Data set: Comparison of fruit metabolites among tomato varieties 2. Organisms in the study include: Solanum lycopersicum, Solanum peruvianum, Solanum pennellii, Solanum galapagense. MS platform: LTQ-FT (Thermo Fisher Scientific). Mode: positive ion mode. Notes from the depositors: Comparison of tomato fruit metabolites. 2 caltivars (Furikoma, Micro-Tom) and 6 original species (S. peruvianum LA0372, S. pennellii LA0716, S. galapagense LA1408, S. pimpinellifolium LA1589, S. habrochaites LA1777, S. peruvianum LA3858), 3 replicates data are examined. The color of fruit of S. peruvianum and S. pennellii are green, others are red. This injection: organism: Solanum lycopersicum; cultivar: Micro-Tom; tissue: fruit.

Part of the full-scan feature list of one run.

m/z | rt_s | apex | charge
470.357 | 1582 | 8.4e3 | -
1118.722 | 1584 | 3.4e4 | -
359.747 | 1584 | 1.1e4 | -
1118.677 | 1584 | 7.3e3 | -
142.097 | 1586 | 6.7e4 | -
541.264 | 1586 | 5.9e4 | -
810.398 | 1586 | 3.6e4 | -
382.029 | 1586 | 1.3e4 | -
541.613 | 1586 | 6.6e3 | -
612.208 | 1586 | 6.0e3 | -
810.935 | 1588 | 1.3e4 | -
309.998 | 1590 | 1.6e4 | -
198.185 | 1590 | 1.4e4 | -
469.346 | 1590 | 6.2e3 | -
609.241 | 1590 | 5.2e3 | -
142.098 | 1592 | 6.4e4 | 1
199.029 | 1592 | 9.2e3 | -
378.040 | 1594 | 2.8e4 | -
611.275 | 1594 | 5.5e3 | -
546.278 | 1596 | 8.2e3 | -
810.379 | 1597 | 1.2e4 | -
236.114 | 1597 | 6.4e3 | -
289.071 | 1599 | 3.3e4 | -
143.118 | 1601 | 1.2e4 | -
265.143 | 1603 | 2.7e4 | -
249.206 | 1603 | 2.7e4 | -
276.126 | 1603 | 1.5e4 | -
539.620 | 1603 | 1.3e4 | -
1120.729 | 1603 | 9.5e3 | -
271.188 | 1603 | 6.3e3 | -
908.431 | 1605 | 8.1e3 | -
811.381 | 1607 | 5.6e3 | -
142.097 | 1609 | 6.9e4 | -
377.042 | 1609 | 5.5e4 | -
812.419 | 1609 | 9.3e3 | -
224.186 | 1613 | 1.9e4 | -
1495.767 | 1613 | 1.1e4 | -
841.329 | 1615 | 2.0e4 | -
609.241 | 1615 | 6.0e3 | -
1102.664 | 1617 | 7.4e3 | -
266.233 | 1619 | 3.2e4 | -
541.281 | 1619 | 2.9e4 | -
539.615 | 1619 | 1.1e4 | -
294.264 | 1619 | 8.1e3 | -
378.045 | 1619 | 7.5e3 | -
236.184 | 1620 | 5.7e4 | -
195.088 | 1622 | 7.9e3 | -
1118.686 | 1622 | 7.3e3 | -
198.185 | 1624 | 1.4e4 | -
1140.653 | 1624 | 1.2e4 | -
143.118 | 1626 | 1.1e4 | -
810.447 | 1626 | 6.8e3 | -
236.114 | 1628 | 7.8e3 | -
236.177 | 1630 | 3.8e3 | -
142.098 | 1632 | 5.4e4 | -
249.206 | 1632 | 2.8e4 | -
199.029 | 1632 | 8.2e3 | -
810.872 | 1632 | 7.6e3 | 2
269.812 | 1636 | 1.0e4 | -
607.264 | 1637 | 9.8e3 | -
269.814 | 1639 | 8.0e3 | -
539.620 | 1641 | 1.3e4 | -
359.750 | 1641 | 1.1e4 | -
811.436 | 1641 | 6.2e3 | -
469.347 | 1641 | 5.6e3 | -
235.173 | 1643 | 4.5e3 | -
142.097 | 1645 | 5.8e4 | -
379.038 | 1647 | 7.0e4 | -
198.185 | 1647 | 1.4e4 | -
195.088 | 1647 | 7.5e3 | -
378.039 | 1649 | 2.9e4 | -
551.351 | 1649 | 9.4e3 | -
359.048 | 1651 | 5.7e4 | -
545.943 | 1651 | 1.4e4 | 3
269.808 | 1651 | 8.9e3 | -
380.028 | 1653 | 1.7e4 | -
382.029 | 1653 | 1.5e4 | -
324.207 | 1653 | 9.3e3 | -
266.233 | 1655 | 3.0e4 | -
810.900 | 1657 | 2.8e4 | -
810.446 | 1657 | 6.5e3 | -
1118.685 | 1657 | 6.4e3 | -
308.001 | 1658 | 1.5e4 | -
143.118 | 1658 | 1.2e4 | -
540.947 | 1660 | 5.9e4 | -
546.278 | 1660 | 6.8e3 | -
380.041 | 1662 | 6.4e3 | -
235.182 | 1664 | 3.1e4 | -
1119.725 | 1664 | 2.8e4 | -
198.185 | 1664 | 1.7e4 | -
207.159 | 1664 | 1.5e4 | -
539.611 | 1664 | 1.2e4 | -
142.097 | 1666 | 5.5e4 | -
810.373 | 1666 | 1.3e4 | -
1101.661 | 1666 | 7.9e3 | -
359.750 | 1669 | 1.1e4 | -
377.046 | 1669 | 8.8e3 | -
469.348 | 1669 | 6.6e3 | -
309.998 | 1671 | 1.5e4 | -
269.812 | 1671 | 9.6e3 | -
810.447 | 1673 | 7.6e3 | -
811.384 | 1673 | 6.7e3 | -
811.437 | 1675 | 5.8e3 | -
610.294 | 1679 | 1.0e4 | -
376.050 | 1679 | 4.0e3 | -
818.913 | 1681 | 1.4e4 | -
812.419 | 1681 | 8.3e3 | -
540.612 | 1683 | 6.9e4 | -
376.042 | 1683 | 3.0e4 | -
469.354 | 1683 | 2.7e4 | -
143.118 | 1685 | 1.1e4 | -
377.041 | 1687 | 7.2e4 | -
541.281 | 1687 | 2.6e4 | -
1139.651 | 1687 | 1.7e4 | -
610.211 | 1687 | 8.4e3 | -
378.039 | 1689 | 2.8e4 | -
249.206 | 1689 | 2.8e4 | -
540.604 | 1689 | 1.8e4 | -
391.284 | 1689 | 8.1e3 | -
199.029 | 1689 | 5.9e3 | -
142.097 | 1691 | 5.4e4 | -
1123.677 | 1691 | 2.2e4 | 1
324.207 | 1691 | 7.1e3 | -
607.264 | 1693 | 8.4e3 | -
609.309 | 1693 | 5.1e3 | -
142.098 | 1695 | 5.5e4 | -
266.232 | 1695 | 3.1e4 | -
271.188 | 1698 | 1.4e4 | -
409.048 | 1699 | 2.5e4 | -
379.038 | 1701 | 4.9e4 | -
569.102 | 1701 | 2.1e4 | -
810.900 | 1703 | 2.9e4 | -
273.067 | 1703 | 1.9e4 | -
266.232 | 1704 | 2.7e4 | -
541.280 | 1704 | 1.5e4 | -
142.097 | 1709 | 5.1e4 | -
308.000 | 1709 | 1.2e4 | -
377.034 | 1709 | 5.8e3 | -
198.185 | 1713 | 1.2e4 | -
143.118 | 1713 | 1.0e4 | -
812.420 | 1713 | 7.6e3 | -
379.038 | 1715 | 6.2e4 | -
1101.661 | 1715 | 8.1e3 | -
610.294 | 1716 | 1.2e4 | -
142.097 | 1718 | 5.2e4 | -
309.998 | 1718 | 1.4e4 | -
269.811 | 1718 | 1.0e4 | -
382.029 | 1720 | 1.5e4 | -
545.944 | 1720 | 1.0e4 | 3
359.749 | 1720 | 9.1e3 | -
379.038 | 1722 | 6.3e4 | 1
249.206 | 1722 | 2.9e4 | -
308.000 | 1722 | 1.4e4 | -
303.086 | 1724 | 1.6e4 | -
551.351 | 1724 | 9.7e3 | -
143.101 | 1724 | 6.7e3 | -
810.447 | 1724 | 5.7e3 | -
811.436 | 1724 | 5.0e3 | -
469.354 | 1726 | 3.1e4 | 1
324.207 | 1726 | 1.1e4 | -
810.397 | 1728 | 3.7e4 | -
810.877 | 1728 | 9.8e3 | -
143.060 | 1728 | 6.6e3 | -
224.186 | 1731 | 1.5e4 | -
540.955 | 1731 | 5.5e3 | -
376.042 | 1733 | 3.3e4 | -
239.212 | 1733 | 1.6e4 | -
266.233 | 1735 | 3.0e4 | -
1118.688 | 1737 | 8.2e3 | 1
391.284 | 1737 | 7.2e3 | -
811.384 | 1737 | 4.4e3 | -
142.097 | 1739 | 5.4e4 | -
539.619 | 1739 | 1.2e4 | -
508.267 | 1741 | 4.1e4 | -
235.186 | 1741 | 5.9e3 | -
179.874 | 1743 | 7.1e3 | -
239.212 | 1747 | 1.4e4 | -
1123.637 | 1747 | 5.9e3 | -
273.076 | 1749 | 6.2e4 | -
266.233 | 1749 | 3.4e4 | -
539.609 | 1751 | 9.3e3 | -
541.616 | 1751 | 9.2e3 | -
469.365 | 1751 | 4.9e3 | -
236.177 | 1751 | 4.8e3 | -
810.446 | 1753 | 6.0e3 | -
143.060 | 1753 | 4.7e3 | -
195.088 | 1755 | 6.4e3 | -
142.098 | 1757 | 5.4e4 | 1
359.742 | 1757 | 9.2e3 | -
271.188 | 1757 | 6.6e3 | -
811.436 | 1757 | 6.1e3 | -
540.612 | 1759 | 7.8e4 | -
470.357 | 1759 | 1.0e4 | -
224.186 | 1761 | 1.4e4 | -
359.748 | 1761 | 1.2e4 | -
207.159 | 1761 | 1.1e4 | -
239.212 | 1763 | 1.5e4 | -
379.044 | 1763 | 5.5e3 | -
267.236 | 1763 | 5.4e3 | -
1495.771 | 1765 | 1.0e4 | -
508.267 | 1765 | 9.4e3 | -
811.383 | 1765 | 7.4e3 | -
377.037 | 1765 | 6.2e3 | -
810.900 | 1767 | 2.7e4 | -
746.378 | 1767 | 2.3e4 | 1
810.375 | 1767 | 1.3e4 | 2
394.316 | 1767 | 7.9e3 | -
812.418 | 1769 | 9.7e3 | -
1102.664 | 1771 | 7.2e3 | -
550.305 | 1773 | 1.2e4 | -
235.173 | 1775 | 6.9e3 | -
303.086 | 1777 | 5.0e4 | -
142.098 | 1780 | 5.6e4 | -
360.079 | 1780 | 2.1e4 | -
951.326 | 1780 | 1.8e4 | -
345.049 | 1780 | 1.7e4 | -
702.125 | 1780 | 1.5e4 | -
199.029 | 1780 | 6.5e3 | -
611.276 | 1780 | 4.9e3 | -
266.233 | 1782 | 2.9e4 | -
718.084 | 1782 | 1.6e4 | -
382.029 | 1782 | 1.5e4 | -
720.080 | 1782 | 1.5e4 | -
379.038 | 1788 | 6.8e4 | -
207.159 | 1788 | 1.1e4 | -
539.619 | 1790 | 1.1e4 | -
541.615 | 1790 | 9.1e3 | -
236.184 | 1794 | 5.8e4 | -
541.281 | 1794 | 2.7e4 | -
550.314 | 1796 | 4.4e4 | -
811.375 | 1796 | 6.9e3 | -
539.607 | 1798 | 1.0e4 | -
550.305 | 1798 | 8.3e3 | -
1119.725 | 1800 | 2.3e4 | -
391.284 | 1800 | 9.1e3 | -
269.812 | 1800 | 8.4e3 | -
267.236 | 1800 | 7.7e3 | -
1139.614 | 1802 | 6.0e3 | -
235.209 | 1802 | 3.4e3 | -
810.377 | 1804 | 1.2e4 | 2
142.097 | 1806 | 4.9e4 | -
143.118 | 1806 | 1.3e4 | -
540.620 | 1806 | 6.9e3 | -
541.281 | 1808 | 3.0e4 | -
235.182 | 1808 | 3.0e4 | -
818.914 | 1808 | 1.4e4 | -
359.751 | 1810 | 1.0e4 | -
611.276 | 1810 | 5.0e3 | -
308.001 | 1814 | 1.7e4 | -
610.302 | 1814 | 6.4e3 | -
377.042 | 1816 | 6.1e4 | -
266.232 | 1816 | 2.9e4 | -
492.272 | 1816 | 1.7e4 | -
1125.683 | 1816 | 8.6e3 | -
143.060 | 1816 | 7.9e3 | -
250.209 | 1816 | 4.7e3 | -
224.186 | 1818 | 1.5e4 | -
207.159 | 1818 | 9.8e3 | -
541.615 | 1818 | 7.8e3 | -
625.275 | 1818 | 6.7e3 | -
289.237 | 1820 | 1.9e4 | -
1102.665 | 1820 | 7.2e3 | -
323.306 | 1822 | 6.7e4 | -
236.184 | 1822 | 6.1e4 | -
142.097 | 1824 | 5.2e4 | -
271.188 | 1824 | 8.0e3 | -
609.243 | 1824 | 5.4e3 | -
381.035 | 1825 | 2.2e4 | -
540.621 | 1825 | 7.4e3 | 3
810.948 | 1825 | 5.1e3 | -
377.042 | 1829 | 6.2e4 | -
236.184 | 1829 | 5.2e4 | -
1120.728 | 1829 | 9.1e3 | -
610.212 | 1829 | 8.1e3 | -
469.354 | 1831 | 3.2e4 | -
249.206 | 1831 | 2.7e4 | -
539.624 | 1831 | 1.0e4 | -
379.038 | 1833 | 6.7e4 | -
142.097 | 1833 | 4.8e4 | -
198.185 | 1833 | 1.3e4 | -
810.377 | 1833 | 1.2e4 | -
810.447 | 1840 | 5.0e3 | -
230.248 | 1846 | 7.1e4 | -
541.615 | 1846 | 9.1e3 | -
810.901 | 1847 | 2.8e4 | -
195.088 | 1847 | 6.1e3 | -
609.309 | 1847 | 5.3e3 | -
250.209 | 1849 | 5.1e3 | -
198.185 | 1851 | 1.2e4 | -
810.876 | 1853 | 1.1e4 | -
812.419 | 1853 | 1.0e4 | -
142.098 | 1855 | 4.2e4 | -
308.001 | 1855 | 1.4e4 | -
267.236 | 1855 | 6.2e3 | -
534.319 | 1857 | 4.5e4 | -
359.751 | 1857 | 8.7e3 | -
377.045 | 1857 | 6.0e3 | -
810.949 | 1857 | 5.0e3 | -
611.276 | 1857 | 4.4e3 | -
299.306 | 1859 | 6.3e4 | -
540.938 | 1859 | 1.4e4 | -
811.401 | 1863 | 1.5e4 | -
359.742 | 1863 | 8.2e3 | -
1119.689 | 1863 | 4.7e3 | -
541.281 | 1867 | 3.0e4 | -
143.118 | 1867 | 1.0e4 | -
819.416 | 1867 | 6.4e3 | -
308.001 | 1871 | 1.5e4 | -
539.614 | 1871 | 1.0e4 | -
142.098 | 1874 | 3.9e4 | -
378.040 | 1874 | 3.2e4 | -
235.178 | 1876 | 3.1e4 | -
769.400 | 1878 | 1.6e4 | 1
359.748 | 1878 | 9.3e3 | -
540.620 | 1878 | 6.3e3 | -
266.233 | 1880 | 2.8e4 | -
224.186 | 1880 | 1.2e4 | -
787.412 | 1880 | 1.0e4 | -
469.348 | 1880 | 7.8e3 | -
1101.732 | 1882 | 6.4e3 | -
811.436 | 1882 | 6.1e3 | -
382.029 | 1884 | 1.3e4 | -
534.319 | 1886 | 2.0e4 | -
198.185 | 1886 | 1.1e4 | -
610.294 | 1886 | 1.1e4 | -
470.357 | 1886 | 9.6e3 | -
143.118 | 1888 | 1.0e4 | -
1125.684 | 1890 | 1.1e4 | -
309.998 | 1891 | 1.7e4 | -
324.207 | 1891 | 9.6e3 | -
756.553 | 1891 | 7.3e3 | -
625.275 | 1893 | 6.5e3 | -
811.388 | 1893 | 4.6e3 | -
142.097 | 1895 | 4.3e4 | -
810.900 | 1897 | 3.3e4 | -
235.183 | 1899 | 2.9e4 | -
308.001 | 1899 | 1.5e4 | -
541.616 | 1899 | 1.1e4 | -
249.206 | 1900 | 3.0e4 | -
198.185 | 1900 | 1.1e4 | -
224.186 | 1903 | 1.3e4 | -
607.265 | 1903 | 1.3e4 | -
540.939 | 1903 | 1.3e4 | -
758.554 | 1903 | 5.9e3 | -
381.035 | 1905 | 2.0e4 | -
539.616 | 1905 | 9.6e3 | -
269.810 | 1907 | 8.1e3 | -
235.182 | 1909 | 3.5e4 | -
378.041 | 1909 | 2.8e4 | -
379.038 | 1911 | 6.7e4 | -
1118.723 | 1911 | 3.5e4 | -
810.373 | 1911 | 1.3e4 | -
376.049 | 1911 | 6.3e3 | -
143.118 | 1913 | 1.0e4 | -
1123.641 | 1913 | 6.1e3 | -
266.233 | 1915 | 2.9e4 | -
381.035 | 1915 | 2.2e4 | -
539.619 | 1915 | 1.0e4 | -
470.357 | 1915 | 1.0e4 | -
1103.702 | 1917 | 1.4e4 | -
610.211 | 1917 | 7.1e3 | -
215.848 | 1917 | 6.8e3 | -
359.750 | 1919 | 9.9e3 | -
359.744 | 1919 | 9.3e3 | -
666.434 | 1919 | 9.0e3 | -
810.950 | 1919 | 5.8e3 | -
377.041 | 1921 | 6.9e4 | -
352.252 | 1921 | 4.1e4 | -
818.412 | 1921 | 1.6e4 | -
756.554 | 1921 | 7.3e3 | -
540.621 | 1921 | 6.8e3 | -
611.277 | 1921 | 4.4e3 | -
249.206 | 1923 | 2.5e4 | -
541.616 | 1923 | 9.5e3 | -
379.034 | 1925 | 8.0e3 | -
195.088 | 1925 | 4.8e3 | -
324.207 | 1927 | 7.8e3 | -
142.098 | 1929 | 3.7e4 | -
1102.665 | 1929 | 7.5e3 | -
469.354 | 1934 | 3.6e4 | -
266.233 | 1934 | 2.9e4 | 1
143.118 | 1934 | 9.7e3 | -
415.198 | 1934 | 5.9e3 | -
142.098 | 1936 | 3.8e4 | -
787.605 | 1936 | 7.5e3 | -
198.185 | 1938 | 1.4e4 | -
224.186 | 1938 | 1.0e4 | -
1118.687 | 1938 | 8.2e3 | -
239.212 | 1940 | 1.1e4 | -
539.608 | 1940 | 9.5e3 | -
381.035 | 1942 | 1.9e4 | -
540.604 | 1942 | 1.8e4 | 3
810.379 | 1942 | 1.1e4 | -
382.029 | 1944 | 1.3e4 | -
1495.765 | 1944 | 8.6e3 | -
269.811 | 1944 | 7.3e3 | -
1120.729 | 1946 | 1.0e4 | -
810.342 | 1946 | 5.3e3 | -
810.397 | 1948 | 3.2e4 | 2
539.627 | 1948 | 9.2e3 | -
